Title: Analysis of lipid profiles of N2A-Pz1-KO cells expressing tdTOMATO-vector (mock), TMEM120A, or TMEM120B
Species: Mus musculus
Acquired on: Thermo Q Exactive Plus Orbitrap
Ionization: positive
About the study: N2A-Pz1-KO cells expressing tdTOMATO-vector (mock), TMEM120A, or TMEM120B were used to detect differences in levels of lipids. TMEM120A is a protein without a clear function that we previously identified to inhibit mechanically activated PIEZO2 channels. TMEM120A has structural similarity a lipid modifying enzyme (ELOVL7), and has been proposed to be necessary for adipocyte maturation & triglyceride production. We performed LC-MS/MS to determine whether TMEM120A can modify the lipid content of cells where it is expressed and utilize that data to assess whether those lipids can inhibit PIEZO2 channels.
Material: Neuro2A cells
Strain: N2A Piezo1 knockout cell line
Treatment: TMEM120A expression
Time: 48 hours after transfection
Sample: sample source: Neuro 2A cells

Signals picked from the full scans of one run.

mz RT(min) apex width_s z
815.6337 14.20 2.6e7 15 -
748.5754 14.20 3.4e6 13 -
731.5772 14.20 2.4e6 15 1
559.5120 14.20 2.2e6 11 -
761.6237 14.20 2.0e6 15 -
797.5870 14.20 1.9e6 14 -
523.4716 14.20 9.2e5 12 1
773.6509 14.20 8.6e5 12 -
817.6397 14.21 1.5e6 13 1
796.5837 14.23 3.9e6 13 -
584.5241 14.24 7.2e6 11 1
799.6668 14.24 1.5e6 13 -
786.6359 14.24 8.9e5 15 1
798.6360 14.25 3.0e6 13 1
780.5894 14.25 1.6e6 13 1
751.6298 14.25 1.1e6 13 1
748.6202 14.26 4.8e7 13 1
772.5848 14.26 5.5e6 13 1
802.6304 14.26 4.2e6 12 1
841.6495 14.26 1.6e6 16 -
840.6464 14.28 3.1e6 15 -
750.6269 14.29 5.7e6 13 -
634.5396 14.29 8.5e5 10 -
874.6517 14.30 2.1e6 18 -
1060.2808 14.30 8.5e5 11 1
774.6359 14.34 8.9e7 14 1
706.5742 14.34 9.0e5 13 -
756.5897 14.34 2.4e6 14 -
828.6459 14.34 1.2e6 15 1
875.6551 14.34 1.2e6 19 1
787.6673 14.35 1.1e7 14 1
610.5396 14.35 3.9e6 13 1
732.5893 14.36 1.3e7 13 -
606.5872 14.36 1.4e6 12 -
798.6003 14.36 1.4e6 13 -
734.5951 14.37 1.5e6 13 -
757.5927 14.37 1.2e6 14 -
791.6347 14.38 3.1e6 13 -
850.6880 14.38 1.1e6 13 -
802.6580 14.39 1.2e6 13 -
733.5927 14.40 6.0e6 13 -
605.5836 14.40 3.8e6 12 -
782.6048 14.40 7.8e5 15 1
813.6831 14.41 1.9e7 15 1
800.6515 14.41 8.1e6 15 1
792.6375 14.41 9.0e5 13 -
784.6648 14.41 8.7e5 12 -
762.6366 14.42 8.8e5 14 1
660.5552 14.43 1.2e6 13 1
817.6494 14.44 1.8e7 14 1
646.5972 14.45 2.6e6 14 -
611.5600 14.45 8.2e5 16 -
816.6460 14.47 3.7e7 14 -
758.6051 14.47 2.9e6 13 -
595.5848 14.47 7.9e5 12 1
842.6618 14.49 1.3e7 13 1
636.5554 14.49 1.5e6 15 -
759.6085 14.49 1.4e6 13 -
647.6006 14.49 1.1e6 12 -
509.4924 14.49 1.1e6 12 -
586.5399 14.50 2.0e7 11 1
551.5029 14.50 3.2e6 11 1
774.6010 14.50 2.2e6 13 1
594.5813 14.50 2.0e6 12 -
788.6515 14.50 1.5e6 13 1
591.4952 14.50 1.3e6 10 -
569.5134 14.50 8.5e5 11 1
527.5029 14.51 2.4e6 12 1
651.5526 14.52 8.1e5 12 -
313.2732 14.53 2.6e6 12 1
620.5967 14.53 1.5e6 12 1
800.6161 14.53 1.4e6 12 1
801.6832 14.54 2.5e6 13 1
544.5295 14.54 1.8e6 10 1
617.5106 14.56 1.7e6 10 1
672.6128 14.56 1.2e6 13 -
640.5873 14.56 8.2e5 9 1
577.5181 14.57 2.3e6 23 1
646.6123 14.57 1.7e6 12 1
612.5554 14.58 2.6e7 11 1
558.4875 14.58 1.0e6 16 1
920.6937 14.58 7.8e5 16 -
339.2889 14.59 1.1e6 13 1
830.6620 14.59 8.5e5 14 1
570.5452 14.60 1.8e6 11 1
868.6778 14.60 1.5e6 15 1
776.6518 14.61 1.1e7 13 1
553.5184 14.61 1.1e6 13 -
638.5710 14.63 1.4e7 12 1
603.5333 14.63 9.2e5 25 -
812.6964 14.64 2.2e6 12 1
662.5709 14.65 6.2e6 11 1
802.6675 14.66 1.6e7 13 1
760.6204 14.66 5.2e6 13 -
508.5447 14.66 1.5e6 10 1
643.5263 14.66 8.7e5 11 -
816.7018 14.66 9.1e6 13 1
828.6828 14.67 1.8e6 13 -
815.6988 14.69 1.7e7 14 -
819.6658 14.69 1.8e6 13 1
